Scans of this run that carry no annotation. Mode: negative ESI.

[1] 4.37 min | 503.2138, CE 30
503.2141, 100
55.9131, 5
59.0137, 4
419.1201, 2
66.0736, 2
380.7146, 2
252.8120, 2

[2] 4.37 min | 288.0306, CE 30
59.0138, 100
227.9726, 18
203.9737, 10
185.9625, 5
172.1322, 4
155.1797, 3

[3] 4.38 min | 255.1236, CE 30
255.2328, 100
255.2020, 3
255.3039, 1
255.1614, 1

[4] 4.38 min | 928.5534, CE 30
281.2491, 100
548.9187, 33
316.0026, 30
206.9552, 29
261.1794, 26
346.9844, 25

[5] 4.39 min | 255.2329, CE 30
255.2328, 100
255.2012, 3
255.1613, 1
255.3031, 1
255.2871, 1

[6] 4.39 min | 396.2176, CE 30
396.2177, 100
61.9883, 4
86.0669, 2
224.1126, 2
221.1814, 2
208.0207, 2

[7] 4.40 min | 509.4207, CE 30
509.4191, 100
61.9883, 22
113.0612, 14
62.9485, 13
74.0543, 12

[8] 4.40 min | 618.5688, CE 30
255.2331, 100
284.2653, 13
109.0661, 13
74.8771, 11

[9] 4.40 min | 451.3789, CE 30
451.3758, 100
407.3870, 28
121.0295, 27
88.0379, 24
181.8023, 23
435.3745, 23
63.0470, 22

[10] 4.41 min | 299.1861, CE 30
217.0037, 100
59.0139, 78
299.1891, 66
87.0088, 42
206.0047, 20

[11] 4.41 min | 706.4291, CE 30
158.9755, 100
283.2652, 91
193.0885, 87
317.2880, 86
223.8094, 78
189.7793, 74

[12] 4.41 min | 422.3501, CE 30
59.0139, 100
61.9883, 3

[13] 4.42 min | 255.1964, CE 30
255.2328, 100
255.2023, 3
255.1616, 1
255.2870, 1

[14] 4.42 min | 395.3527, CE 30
395.3560, 100
65.6113, 17
58.6877, 16
323.8134, 14
78.4855, 13
195.0865, 13
70.4183, 12
59.4739, 12

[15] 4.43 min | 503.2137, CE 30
59.0138, 100
61.9884, 95
97.9543, 81
213.1378, 79

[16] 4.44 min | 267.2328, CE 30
267.2329, 100
87.0084, 1

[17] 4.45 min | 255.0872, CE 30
255.2328, 100
255.2012, 4
255.1615, 1
255.3038, 1
255.2870, 1

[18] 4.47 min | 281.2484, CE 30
281.2484, 100
281.1829, 1
281.1409, 1
281.3304, 1

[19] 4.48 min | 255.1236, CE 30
255.2328, 100
255.2019, 3
255.3035, 1
255.1629, 1

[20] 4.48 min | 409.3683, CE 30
183.6042, 100
84.6039, 99
208.4519, 98
84.5839, 97
89.8506, 97
60.4639, 93
75.9923, 92
72.0825, 92
104.7591, 86
59.2390, 84

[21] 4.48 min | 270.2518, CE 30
270.2536, 100
183.1039, 41
59.0137, 41
162.7943, 36
108.8523, 34
69.8890, 31
233.7947, 30

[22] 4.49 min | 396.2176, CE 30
396.2180, 100
396.3520, 1
395.3522, 1

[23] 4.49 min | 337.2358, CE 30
255.2327, 100
337.2353, 19
59.0140, 14
89.9788, 7
233.7690, 7
65.9677, 7

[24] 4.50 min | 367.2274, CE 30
367.2288, 100
88.8653, 9
327.8275, 8
181.2192, 8
264.9142, 8
51.9082, 7

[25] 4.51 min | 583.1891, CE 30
293.0712, 100
68.4957, 24
115.5920, 24
307.2739, 24
332.5892, 24

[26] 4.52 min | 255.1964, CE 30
255.2328, 100
255.2018, 3
255.3033, 1
255.1616, 1
255.2870, 1

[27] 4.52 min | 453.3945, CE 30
453.3994, 100
61.9887, 11
349.3803, 11
273.9249, 8

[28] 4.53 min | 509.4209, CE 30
509.4242, 100
61.9882, 19
192.0624, 13

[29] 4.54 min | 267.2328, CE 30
267.2329, 100
267.3087, 1
267.1579, 1
267.2929, 1

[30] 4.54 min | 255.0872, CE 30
255.2329, 100
255.2022, 3
255.1618, 1
255.2871, 1

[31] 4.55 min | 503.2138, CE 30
59.0138, 100
503.2130, 71
151.1753, 34
112.9856, 33
62.0027, 31
158.1607, 28
159.9537, 27
326.8846, 27

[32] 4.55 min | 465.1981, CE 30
293.0701, 100
196.0381, 39
59.0138, 33
140.0121, 27
78.9592, 21
268.2742, 11
417.0594, 10
87.0094, 9
61.9883, 7
438.7262, 7

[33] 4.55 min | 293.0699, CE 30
293.0712, 100
193.1592, 31
59.0138, 19
145.9003, 18
93.0660, 15

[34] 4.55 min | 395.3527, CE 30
395.3571, 100
102.0957, 18
146.3041, 17
84.7399, 15
132.5899, 15
75.6288, 14
56.1380, 13

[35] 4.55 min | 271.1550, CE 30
59.0140, 100
87.0093, 90
183.1029, 71
90.9473, 64
53.9209, 62
233.8424, 60

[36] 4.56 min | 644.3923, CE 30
354.0383, 100
353.0373, 81
284.9745, 56
355.0369, 40
285.9743, 34
81.1115, 22

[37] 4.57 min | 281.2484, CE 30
281.2486, 100
281.1828, 1
281.3306, 1
281.1412, 1

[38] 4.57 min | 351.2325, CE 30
351.2329, 100
57.0264, 1
269.2446, 1

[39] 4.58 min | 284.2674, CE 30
284.2673, 100
59.0139, 11
162.7138, 8
67.0006, 8
109.1521, 8
77.2996, 7
55.1238, 6

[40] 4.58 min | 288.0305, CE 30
59.0138, 100
227.9726, 20
203.9734, 14
228.9795, 4
185.9647, 3

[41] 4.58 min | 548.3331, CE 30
466.3297, 100
467.3329, 8
61.9882, 5
405.2793, 5
271.8976, 3
78.9590, 3
100.9338, 2

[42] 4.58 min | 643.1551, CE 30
353.0369, 100
284.9737, 49
421.1007, 15
94.0179, 7
414.4149, 6

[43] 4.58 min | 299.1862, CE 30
217.0040, 100
59.0139, 81
299.1891, 79
87.0087, 74
200.2403, 32
136.1435, 30
253.9214, 29
226.0696, 26

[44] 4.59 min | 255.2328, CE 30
255.2328, 100
255.2005, 4
255.1613, 1
255.3035, 1
255.2869, 1

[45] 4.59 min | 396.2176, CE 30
396.2178, 100
61.9884, 45

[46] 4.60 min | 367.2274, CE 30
367.2246, 100
61.9889, 16
78.9351, 16
249.2222, 15
178.2125, 14

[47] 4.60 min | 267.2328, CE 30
101.8081, 100
113.5487, 88
217.0879, 87
65.1966, 85
73.0292, 83
190.2694, 75
104.9655, 68

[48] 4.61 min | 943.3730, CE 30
943.3779, 100
757.5892, 10
235.5451, 10
174.7137, 10
170.2895, 9
426.1333, 9
437.6168, 8

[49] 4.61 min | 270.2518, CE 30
270.2507, 100
222.7923, 17
77.6534, 17
124.3326, 16
113.3026, 16

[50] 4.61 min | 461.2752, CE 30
59.0137, 100
59.0105, 22
61.9883, 21
180.1024, 19
80.8787, 18
105.9102, 17
240.0334, 17

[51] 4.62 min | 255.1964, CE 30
255.2327, 100
255.2015, 4
255.1613, 1
255.3036, 1

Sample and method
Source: Caenorhabditis elegans
Mass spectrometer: Thermo Orbitrap ID-X Tribrid
Sample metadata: time: day 1 adult; genotype: osm-8(dr170) mutant; material: whole worms (day 1 adults); method: negative mode lipidomics, C18; medium: NGM plates with OP50, 51 mM NaCl; chromatography: Reversed phase; Thermo Accucore Vanquish C18+ UHPLC (100 x 2.1mm, 1.5um)
Title: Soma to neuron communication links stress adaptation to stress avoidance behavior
